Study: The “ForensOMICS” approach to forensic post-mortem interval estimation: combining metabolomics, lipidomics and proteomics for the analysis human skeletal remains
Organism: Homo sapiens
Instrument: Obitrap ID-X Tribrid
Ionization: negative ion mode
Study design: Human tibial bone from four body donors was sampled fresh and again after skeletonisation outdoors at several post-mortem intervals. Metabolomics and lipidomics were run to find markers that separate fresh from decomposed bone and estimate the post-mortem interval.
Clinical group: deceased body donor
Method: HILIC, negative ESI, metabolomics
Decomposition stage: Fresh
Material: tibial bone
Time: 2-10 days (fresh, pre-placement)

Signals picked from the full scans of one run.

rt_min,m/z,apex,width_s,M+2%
8.21,838.610,4.0e4,9,-
8.22,610.538,9.4e4,15,-
8.22,602.514,4.2e4,5,-
8.22,931.720,3.9e4,12,-
8.22,868.635,3.1e4,28,-
8.23,957.735,9.4e4,6,-
8.23,798.423,5.4e4,27,-
8.23,600.510,5.0e4,12,-
8.23,600.320,4.6e4,5,-
8.23,815.636,4.5e4,8,-
8.23,1082.693,4.3e4,4,-
8.23,726.542,3.8e4,6,-
8.23,534.282,3.5e4,8,-
8.23,518.300,3.4e4,14,-
8.23,942.562,3.3e4,4,-
8.23,638.829,3.1e4,8,-
8.24,1014.706,1.5e5,6,24
8.24,609.344,1.3e5,5,-
8.24,599.318,7.3e4,5,-
8.24,874.574,6.6e4,5,-
8.25,749.590,1.1e5,5,-
8.25,601.314,4.4e4,4,-
8.25,651.497,3.1e4,5,-
8.26,966.618,8.7e4,5,-
8.26,1101.589,4.9e4,5,-
8.26,612.510,3.5e4,4,-
8.27,737.590,1.5e5,6,16
8.27,622.539,6.7e4,7,-
8.27,809.575,3.0e4,3,-
8.28,1196.784,3.8e4,7,-
8.28,861.666,3.4e4,5,-
8.29,775.606,1.6e5,6,20
8.29,933.582,1.1e5,5,20
8.29,861.582,1.0e5,5,36
8.29,988.691,1.0e5,5,-
8.29,1075.574,7.7e4,5,-
8.29,1069.556,5.5e4,5,-
8.29,1065.545,3.1e4,3,-
8.30,793.597,1.6e5,6,-
8.30,1007.587,1.2e5,5,-
8.30,831.595,8.8e4,6,-
8.30,1001.568,7.3e4,5,-
8.30,929.570,5.4e4,5,-
8.30,900.589,5.0e4,6,-
8.30,1137.542,4.6e4,4,-
8.31,416.282,8.0e4,80,-
8.31,899.580,4.2e4,4,-
8.31,997.559,3.7e4,4,-
8.31,589.445,3.4e4,5,-
8.31,799.585,3.0e4,6,-
8.32,743.600,8.0e4,6,-
8.32,735.575,7.5e4,4,-
8.32,598.539,3.8e4,5,-
8.33,688.389,1.3e5,45,-
8.33,1049.587,6.6e4,8,43
8.33,535.384,4.5e4,30,-
8.33,697.407,4.4e4,23,-
8.33,583.213,3.9e4,13,-
8.33,700.443,3.6e4,31,-
8.33,572.341,3.3e4,38,-
8.33,766.616,3.2e4,3,-
8.33,1053.600,1.3e5,5,-
8.33,1127.604,9.9e4,7,26
8.33,1121.587,7.3e4,6,-
8.33,907.620,7.2e4,6,-
8.33,740.602,6.6e4,5,-
8.33,1189.573,5.2e4,6,-
8.33,527.287,4.6e4,36,-
8.33,592.529,3.5e4,4,-
8.34,981.600,8.7e4,6,51
8.34,1195.591,4.2e4,7,-
8.34,969.634,4.1e4,4,-
8.34,677.489,3.8e4,6,-
8.34,377.242,3.7e4,26,-
8.34,612.388,3.0e4,35,-
8.35,494.358,1.6e5,81,-
8.35,660.398,9.6e4,79,-
8.35,491.315,4.1e4,48,-
8.35,494.150,3.5e4,45,-
8.35,1185.562,3.2e4,6,-
8.35,807.426,3.2e4,5,-
8.36,1117.573,3.9e4,7,-
8.37,979.654,1.0e5,5,21
8.37,955.585,5.2e4,5,-
8.37,881.605,3.7e4,6,-
8.39,819.612,1.6e5,5,45
8.39,530.368,1.4e5,35,-
8.39,451.309,1.4e5,111,-
8.39,769.615,1.1e5,6,-
8.39,959.597,1.0e5,5,27
8.39,887.599,9.4e4,5,40
8.39,511.173,6.9e4,82,-
8.39,733.438,6.7e4,32,-
8.39,1027.585,6.2e4,6,-
8.39,1101.589,6.1e4,6,-
8.39,1163.559,4.1e4,5,-
8.39,543.440,4.0e4,4,-
8.39,611.381,4.0e4,18,-
8.39,1023.572,3.9e4,7,-
8.39,931.614,3.6e4,10,-
8.39,844.630,3.3e4,17,-
8.39,1169.576,3.0e4,6,-
8.40,737.591,1.6e5,5,17
8.40,617.352,1.2e5,38,-
8.40,1033.601,1.1e5,6,-
8.40,686.426,1.0e5,35,25
8.40,519.388,7.4e4,42,-
8.40,600.373,7.1e4,17,-
8.40,767.604,6.4e4,5,-
8.40,822.612,6.3e4,13,-
8.40,881.668,5.2e4,10,-
8.40,1095.572,4.5e4,6,-
8.40,802.584,4.5e4,17,-
8.40,956.588,3.6e4,11,-
8.40,739.535,3.5e4,45,-
8.40,715.573,3.3e4,6,-
8.40,656.497,3.3e4,6,-
8.41,661.399,3.3e4,30,-
8.43,799.584,3.6e4,5,-
8.43,899.580,3.5e4,5,-
8.44,831.595,1.1e5,5,-
8.44,744.552,5.9e4,5,-
8.44,658.485,3.9e4,5,-
8.44,891.652,3.0e4,4,-
8.45,588.510,7.5e4,5,34
8.45,759.574,5.9e4,9,-
8.45,406.305,3.4e4,45,-
8.46,568.528,1.2e5,5,-
8.46,411.268,4.0e4,12,-
8.46,605.334,3.4e4,19,-
8.46,826.599,3.1e4,3,-
8.47,857.609,1.6e5,6,13
8.47,627.473,8.5e4,8,34
8.47,757.557,5.3e4,6,-
8.48,925.595,6.4e4,5,-
8.48,993.582,3.3e4,3,-
8.50,374.905,9.0e4,31,-
8.50,825.595,4.3e4,6,-
8.50,637.502,3.3e4,10,-
8.50,913.689,3.0e4,5,-
8.51,369.157,1.4e5,245,-
8.51,1034.730,1.1e5,5,27
8.51,760.574,4.0e4,17,-
8.51,857.557,3.3e4,11,-
8.51,845.414,3.3e4,5,-
8.52,681.508,1.6e5,11,-
8.52,733.551,1.3e5,12,45
8.52,751.407,5.8e4,35,-
8.52,673.391,5.6e4,39,-
8.52,755.351,4.1e4,31,-
8.52,637.322,3.2e4,8,-
8.53,644.848,7.5e4,31,-
8.53,584.515,6.6e4,5,-
8.53,741.565,5.8e4,6,-
8.53,772.374,5.6e4,12,-
8.53,712.835,4.8e4,31,-
8.53,477.341,4.0e4,25,-
8.53,1002.703,3.9e4,5,-
8.54,680.509,8.2e4,6,-
8.54,839.621,7.1e4,12,-
8.54,1008.718,5.6e4,5,-
8.54,818.646,3.5e4,3,-
8.54,832.659,1.2e5,6,-
8.54,790.403,4.1e4,24,-
8.54,786.840,3.7e4,27,-
8.54,868.605,3.5e4,3,-
8.54,746.591,3.4e4,7,-
8.54,823.539,3.4e4,6,-
8.55,722.522,4.9e4,3,-
8.55,491.400,4.7e4,7,-
8.55,656.882,4.5e4,31,-
8.55,776.605,4.4e4,3,-
8.55,941.614,3.9e4,6,-
8.55,746.513,3.3e4,5,-
8.56,564.532,9.6e4,5,-
8.56,1176.079,8.7e4,3,32
8.56,663.517,8.3e4,4,-
8.56,676.516,5.7e4,6,-
8.56,599.327,4.3e4,25,-
8.56,858.716,3.8e4,4,-
8.56,777.494,3.7e4,5,-
8.56,718.563,3.2e4,6,-
8.56,662.503,3.0e4,3,-
8.56,740.497,3.0e4,5,-
8.57,707.525,1.6e5,6,17
8.57,852.653,1.2e5,6,19
8.57,1166.051,5.8e4,4,80
8.57,646.458,5.6e4,6,-
8.57,644.460,5.1e4,6,-
8.57,623.516,4.7e4,6,-
8.57,654.565,4.3e4,3,-
8.57,705.548,4.2e4,11,-
8.57,614.827,4.1e4,4,-
8.57,834.655,3.9e4,8,-
8.57,606.295,3.6e4,3,-
8.58,543.439,6.6e4,5,-
8.58,706.528,4.3e4,5,-
8.59,959.751,3.4e4,17,-
8.60,939.705,9.2e4,19,-
8.60,993.644,3.8e4,8,-
8.60,1007.737,3.1e4,14,-
8.61,925.657,7.4e4,9,-
8.61,897.699,3.0e4,7,-
8.62,826.638,1.4e5,6,16
8.62,979.629,1.1e5,6,-
8.62,849.666,7.7e4,5,-
8.62,943.671,6.4e4,6,-
8.62,767.578,5.5e4,28,-
8.62,973.612,3.2e4,5,-
8.62,1041.599,3.1e4,5,-
8.63,940.709,8.2e4,16,-
8.63,811.567,6.0e4,13,-
8.63,963.706,5.1e4,29,-
8.63,1047.617,5.0e4,4,-
8.63,816.608,5.0e4,5,-
8.63,901.615,4.1e4,3,-
8.63,969.602,3.2e4,3,-
8.63,834.631,3.1e4,3,-
8.64,783.632,3.9e4,4,-
8.64,377.242,3.6e4,14,-
8.65,865.638,1.4e5,6,-
8.65,750.532,1.4e5,5,17
8.65,704.545,8.7e4,10,-
8.65,776.548,6.6e4,3,-
8.65,850.670,4.4e4,5,-
8.65,730.558,3.1e4,6,-
8.66,967.732,6.9e4,20,-
8.66,1168.744,4.9e4,5,-
8.66,675.565,3.6e4,3,-
8.67,759.614,5.0e4,10,-
8.68,1017.718,5.6e4,10,-
8.68,1021.602,5.5e4,5,-
8.68,875.607,4.2e4,11,-
8.68,777.621,3.9e4,11,-
8.68,941.707,3.7e4,18,-
8.69,953.614,9.0e4,5,-
8.69,869.672,8.6e4,7,-
8.69,758.614,5.7e4,5,-
8.69,668.464,5.0e4,5,-
8.69,1142.729,4.9e4,3,-
8.69,802.564,4.8e4,5,-
8.69,947.598,3.8e4,4,-
8.69,681.560,3.6e4,9,-
8.69,706.579,3.4e4,7,-
8.69,1089.587,3.3e4,4,-
8.69,488.322,3.2e4,23,-
8.69,695.483,3.1e4,4,-
8.69,809.615,3.0e4,5,-
8.70,368.245,1.0e5,35,-
8.70,948.717,5.4e4,22,-
8.70,964.711,4.2e4,19,-
8.71,873.665,3.8e4,7,-
8.72,705.576,8.8e4,9,-
8.72,362.939,5.0e4,34,-
8.72,870.675,4.8e4,7,-
8.72,747.426,4.0e4,14,-
8.72,961.692,3.5e4,10,-
8.73,683.504,3.4e4,11,-
8.73,634.820,3.3e4,27,-
8.73,395.264,3.2e4,13,-
8.73,789.473,3.3e4,16,-
8.74,792.609,1.2e5,6,-
8.74,440.887,1.1e5,33,-
8.74,421.279,3.7e4,21,-
8.74,962.693,3.1e4,14,-
8.76,674.394,3.6e4,34,-
8.76,566.833,3.3e4,30,-
8.76,376.902,3.1e4,28,-
8.77,847.654,3.0e4,4,-
8.78,588.895,1.0e5,31,-
8.78,993.752,9.9e4,18,-
8.78,762.454,7.1e4,22,-
8.78,867.633,6.6e4,18,-
8.78,572.849,6.5e4,31,-
8.78,578.866,6.2e4,30,-
8.78,1043.733,5.9e4,8,-
8.78,640.837,5.4e4,28,-
8.78,990.727,5.1e4,12,-
8.78,776.599,3.9e4,6,-
8.78,444.889,3.9e4,11,-
8.78,946.702,3.8e4,20,-
8.78,841.472,3.6e4,21,-
8.78,424.909,3.3e4,31,-
8.78,506.859,3.1e4,32,-
8.79,504.862,8.8e4,32,-
8.79,995.713,3.8e4,27,-
8.79,464.876,3.5e4,30,-
8.80,614.526,1.2e5,4,29
8.80,725.603,7.7e4,5,-
8.80,988.709,4.5e4,15,-
8.80,512.876,3.1e4,30,-
8.81,442.892,8.8e4,32,-
8.81,844.413,5.0e4,16,-
8.82,582.878,1.4e5,32,-
8.82,699.587,1.0e5,7,-
8.82,650.865,1.0e5,30,-
8.82,508.874,9.9e4,33,-
8.82,576.861,8.7e4,31,-
8.82,368.888,8.3e4,33,-
8.82,510.879,7.7e4,32,-
8.82,864.648,6.5e4,6,-
8.82,718.853,5.5e4,18,-
8.82,646.853,5.3e4,10,-
8.82,780.823,3.7e4,29,-
8.82,830.535,3.3e4,30,-
8.83,520.908,1.3e5,32,-
8.83,733.549,3.1e4,6,-
8.84,726.532,1.6e5,4,-
8.84,753.544,1.5e5,21,-
8.84,372.900,8.0e4,37,-
8.84,728.557,7.8e4,5,-
8.84,680.543,7.4e4,4,-
8.84,919.597,6.8e4,18,-
8.84,791.638,6.7e4,6,-
8.84,517.298,6.5e4,35,-
8.84,987.705,6.3e4,19,-
8.84,970.711,5.7e4,6,-
8.84,878.552,5.5e4,19,-
8.84,722.406,4.5e4,25,-
8.84,862.652,4.5e4,8,-
8.84,969.698,3.5e4,19,-
8.84,845.415,3.3e4,18,-
8.84,735.547,3.3e4,5,-
8.85,672.568,1.2e5,5,40
8.85,1152.694,8.2e4,5,-
8.85,712.607,5.4e4,6,-
8.85,721.597,4.4e4,6,-
8.85,441.279,4.0e4,21,-
8.85,891.655,3.9e4,5,-
8.85,676.392,3.6e4,34,-
8.85,432.863,3.3e4,13,-
8.86,723.532,1.3e5,5,-
8.86,1006.693,1.1e5,5,52
8.86,755.543,8.3e4,20,-
8.86,780.563,6.1e4,13,-
8.86,840.653,5.0e4,5,-
8.86,763.457,5.0e4,21,-
8.86,721.410,4.6e4,19,-
8.86,1075.682,3.8e4,6,-
8.86,708.824,3.6e4,23,-
8.86,1074.679,3.3e4,5,-
8.87,846.667,1.4e5,5,-
8.87,626.545,1.3e5,5,-
8.87,752.409,4.1e4,29,-
8.87,887.461,4.0e4,7,-
8.87,370.885,3.5e4,29,-
8.87,677.542,3.5e4,3,-
8.87,446.261,3.2e4,33,-
8.87,879.553,3.1e4,27,-
8.88,795.592,1.7e5,21,-
8.88,560.347,9.5e4,59,-
8.88,868.634,4.1e4,19,-
8.88,656.581,3.9e4,6,-
8.88,430.926,3.0e4,17,-
8.89,754.547,8.6e4,22,-
8.89,877.550,8.3e4,18,-
8.89,684.337,5.1e4,34,-
8.89,797.398,4.9e4,33,-
8.89,764.453,4.8e4,22,-
8.89,886.460,4.3e4,18,-
8.89,466.300,4.1e4,21,-
8.89,730.328,3.4e4,14,-
8.89,1041.756,3.1e4,8,-
8.89,440.284,3.0e4,22,-
8.90,971.714,9.9e4,20,-
8.90,980.677,8.5e4,4,40
8.90,436.875,7.9e4,33,-
8.90,1126.679,7.8e4,4,-
8.90,814.638,7.4e4,5,-
8.91,945.699,7.0e4,19,-
8.91,664.585,5.8e4,5,-
8.91,840.470,5.5e4,22,-
8.92,819.656,5.3e4,5,-
8.92,738.531,3.3e4,4,-
8.92,640.541,3.2e4,3,-
8.92,641.545,6.5e4,3,-
8.93,1187.577,3.5e4,3,-
8.93,491.400,3.1e4,6,-
8.94,1129.620,1.5e5,5,-
8.94,1191.589,8.9e4,6,-
8.94,469.127,3.4e4,50,-
8.94,375.255,3.1e4,112,-
8.95,1005.601,7.2e4,5,55
8.95,1197.607,5.5e4,5,-
8.95,1119.589,4.9e4,8,78
8.95,638.570,3.9e4,15,-
8.95,1039.639,3.8e4,4,-
8.95,1073.589,3.4e4,6,-
8.96,983.616,1.6e5,6,45
8.96,874.661,1.5e5,6,23
8.96,942.644,8.4e4,6,-
8.96,1051.603,8.0e4,6,53
8.96,941.632,5.9e4,6,-
8.96,1045.584,3.9e4,6,-
8.96,1189.946,3.7e4,6,-
8.96,1113.572,3.4e4,6,-
8.96,1009.616,3.2e4,4,-
8.96,896.683,3.1e4,5,-
8.97,1123.602,1.4e5,5,23
8.97,972.656,1.1e5,9,-
